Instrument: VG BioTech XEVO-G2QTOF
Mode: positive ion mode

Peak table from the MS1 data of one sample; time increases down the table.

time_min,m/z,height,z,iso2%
0.75,868.838,6.6e2,-,-
0.75,610.874,5.4e2,-,-
0.75,586.900,5.0e2,-,-
0.75,870.832,4.6e2,-,-
0.76,116.985,1.5e3,-,-
0.76,82.537,1.3e3,-,-
0.76,146.165,1.2e3,-,-
0.76,613.891,8.8e2,-,-
0.76,107.001,8.4e2,-,-
0.76,644.876,5.2e2,1,-
0.76,204.967,1.1e3,-,-
0.76,228.968,1.1e3,-,-
0.76,869.839,6.7e2,2,-
0.76,698.879,5.4e2,-,-
0.76,610.890,1.1e3,-,-
0.76,497.909,8.7e2,-,-
0.76,450.903,1.1e3,-,-
0.76,157.015,6.8e2,-,-
0.76,754.864,6.8e2,-,-
0.76,158.011,6.4e2,-,-
0.76,470.914,5.8e2,-,-
0.76,840.846,5.4e2,1,-
0.76,585.893,8.0e2,-,-
0.76,870.860,6.5e2,-,-
0.76,288.954,5.7e2,-,-
0.76,87.994,1.1e3,-,-
0.76,498.908,9.5e2,-,-
0.76,468.914,7.4e2,-,-
0.76,287.961,6.1e2,-,-
0.76,239.967,5.0e2,-,-
0.76,172.979,4.6e2,-,-
0.77,612.887,1.4e3,-,-
0.77,220.982,1.4e3,-,-
0.77,296.944,1.4e3,-,-
0.77,643.885,1.4e3,1,-
0.77,611.889,1.1e3,-,-
0.77,525.906,1.0e3,-,-
0.77,94.045,9.2e2,-,-
0.77,125.986,7.3e2,-,-
0.77,499.910,6.3e2,-,-
0.77,614.889,6.0e2,-,-
0.77,240.957,5.8e2,-,-
0.77,697.879,5.0e2,-,-
0.77,88.991,1.4e3,-,-
0.77,386.926,1.2e3,-,-
0.77,298.941,7.7e2,-,-
0.77,868.850,5.8e2,-,-
0.77,528.903,5.5e2,-,-
0.77,538.895,5.5e2,-,-
0.77,454.901,4.7e2,-,-
0.77,426.904,4.6e2,-,-
0.77,115.989,1.4e3,-,-
0.77,133.999,1.3e3,-,-
0.77,219.985,1.2e3,-,-
0.77,452.904,1.1e3,-,-
0.77,583.898,9.6e2,-,-
0.77,496.912,1.0e3,-,-
0.77,288.960,6.3e2,-,-
0.77,355.937,5.6e2,-,-
0.77,312.920,5.5e2,-,-
0.77,243.995,5.0e2,-,-
0.78,314.956,9.1e2,-,-
0.78,265.013,7.7e2,-,-
0.78,106.004,7.1e2,-,-
0.78,316.954,4.8e2,-,-
0.78,524.901,1.1e3,-,-
0.78,354.938,7.0e2,-,-
0.78,423.957,4.5e2,-,-
0.78,583.888,6.9e2,-,-
0.78,413.876,5.1e2,-,-
0.78,265.021,5.0e2,-,-
0.78,654.863,4.4e2,-,-
0.78,398.903,4.3e2,-,-
0.78,354.930,8.0e2,-,-
0.78,297.947,5.5e2,-,-
0.78,288.957,6.5e2,-,-
0.78,450.911,5.5e2,-,-
0.78,582.911,4.4e2,-,-
0.79,612.900,6.2e2,1,-
0.79,271.952,4.6e2,-,-
0.79,234.181,8.5e2,-,-
0.79,145.171,4.6e2,-,-
0.80,434.846,1.2e3,-,-
0.80,436.864,6.1e2,-,-
0.80,324.864,9.5e2,-,-
0.80,602.771,7.1e2,-,-
0.80,237.905,8.1e2,-,-
0.80,336.844,6.9e2,-,-
0.80,604.776,6.8e2,-,-
0.80,492.788,5.6e2,-,-
0.80,686.730,4.5e2,-,-
0.80,336.848,4.3e2,-,-
0.80,572.750,1.3e3,-,-
0.80,574.753,6.3e2,-,-
0.81,656.713,1.0e3,1,93
0.81,740.676,9.5e2,-,-
0.81,742.675,5.4e2,-,-
0.81,908.602,4.4e2,-,-
0.81,824.639,6.2e2,-,-
0.81,543.732,6.2e2,-,-
0.82,1174.439,6.0e2,1,-
0.82,921.556,4.7e2,-,-
0.82,1006.538,4.4e2,-,-
0.82,628.692,1.2e3,-,-
0.82,962.538,1.1e3,1,89
0.82,796.618,1.0e3,-,-
0.82,1216.411,7.4e2,-,-
0.82,1132.467,7.4e2,1,58
0.82,1130.465,5.7e2,-,-
0.82,1384.355,5.6e2,-,-
0.82,1091.485,5.4e2,-,-
0.82,545.737,4.3e2,-,-
0.82,878.577,1.4e3,1,83
0.82,294.844,1.4e3,-,-
0.82,1050.503,5.1e2,-,-
0.82,1302.375,4.8e2,1,-
0.82,882.564,4.7e2,-,-
0.82,1048.497,1.1e3,-,-
0.82,794.620,1.0e3,-,-
0.82,376.806,8.2e2,-,-
0.82,1047.498,6.0e2,-,-
0.82,1089.484,5.5e2,-,-
0.82,1049.486,5.0e2,1,-
0.82,800.565,4.9e2,-,-
0.82,173.131,1.3e3,-,-
0.82,712.658,1.2e3,-,-
0.82,210.883,6.4e2,-,-
0.82,1131.467,5.3e2,-,-
0.82,1220.394,5.0e2,1,-
0.82,630.688,4.9e2,-,-
0.82,1135.452,4.4e2,-,-
0.83,968.509,6.7e2,-,-
0.83,459.770,6.6e2,-,-
0.83,1005.519,6.3e2,-,-
0.83,970.491,5.6e2,-,-
0.83,1046.493,5.0e2,-,-
0.83,1052.456,4.7e2,-,-
0.83,1300.397,4.6e2,-,-
0.83,1222.365,4.3e2,-,-
0.83,1138.419,4.7e2,-,-
0.83,634.650,1.1e3,-,-
0.83,802.570,9.1e2,-,-
0.83,236.080,7.5e2,-,-
0.83,880.593,5.9e2,-,-
0.83,720.607,4.6e2,-,-
0.83,800.578,9.5e2,-,-
0.83,884.535,8.6e2,1,90
0.83,293.853,4.7e2,-,-
0.83,1136.421,4.4e2,-,-
0.83,718.607,1.0e3,-,-
0.83,265.923,6.0e2,-,-
0.84,548.692,1.3e3,-,-
0.84,466.726,9.2e2,-,-
0.84,550.695,7.0e2,-,-
0.84,249.041,7.0e2,-,-
0.84,716.609,1.4e3,-,-
0.84,349.883,8.0e2,-,-
0.84,638.605,4.4e2,-,-
0.84,390.911,9.3e2,-,-
0.84,470.685,4.8e2,-,-
0.84,247.913,9.6e2,-,-
0.84,298.804,8.7e2,-,-
0.84,331.875,5.7e2,-,-
0.84,554.658,5.6e2,-,-
0.84,306.950,1.1e3,-,-
0.84,210.970,8.1e2,-,-
0.84,183.960,5.8e2,-,-
0.84,165.968,4.3e2,-,-
0.84,388.720,4.7e2,-,-
0.84,382.089,4.6e2,-,-
0.85,386.721,1.3e3,-,-
0.85,410.986,6.9e2,-,-
0.85,198.053,5.4e2,-,-
0.85,114.893,5.1e2,-,-
0.85,220.029,4.9e2,-,-
0.85,396.873,4.9e2,-,-
0.85,112.895,8.2e2,-,-
0.85,421.791,7.0e2,-,-
0.85,140.070,6.6e2,-,-
0.85,396.866,5.0e2,-,-
0.85,383.079,8.1e2,-,-
0.85,209.956,7.1e2,-,-
0.85,522.660,5.6e2,-,-
0.85,286.774,4.9e2,-,-
0.85,171.017,1.3e3,-,-
0.85,175.119,6.5e2,-,-
0.85,350.772,8.4e2,-,-
0.85,486.700,7.7e2,-,-
0.85,158.081,7.0e2,-,-
0.85,187.030,5.5e2,-,-
0.86,106.050,7.2e2,-,-
0.86,116.034,6.7e2,-,-
0.86,446.745,5.3e2,-,-
0.86,176.894,4.9e2,-,-
0.86,304.152,1.2e3,-,-
0.86,298.993,9.8e2,-,-
0.86,517.005,6.4e2,-,-
0.86,309.061,6.1e2,1,-
0.86,373.030,1.0e3,-,-
0.86,286.139,5.6e2,-,-
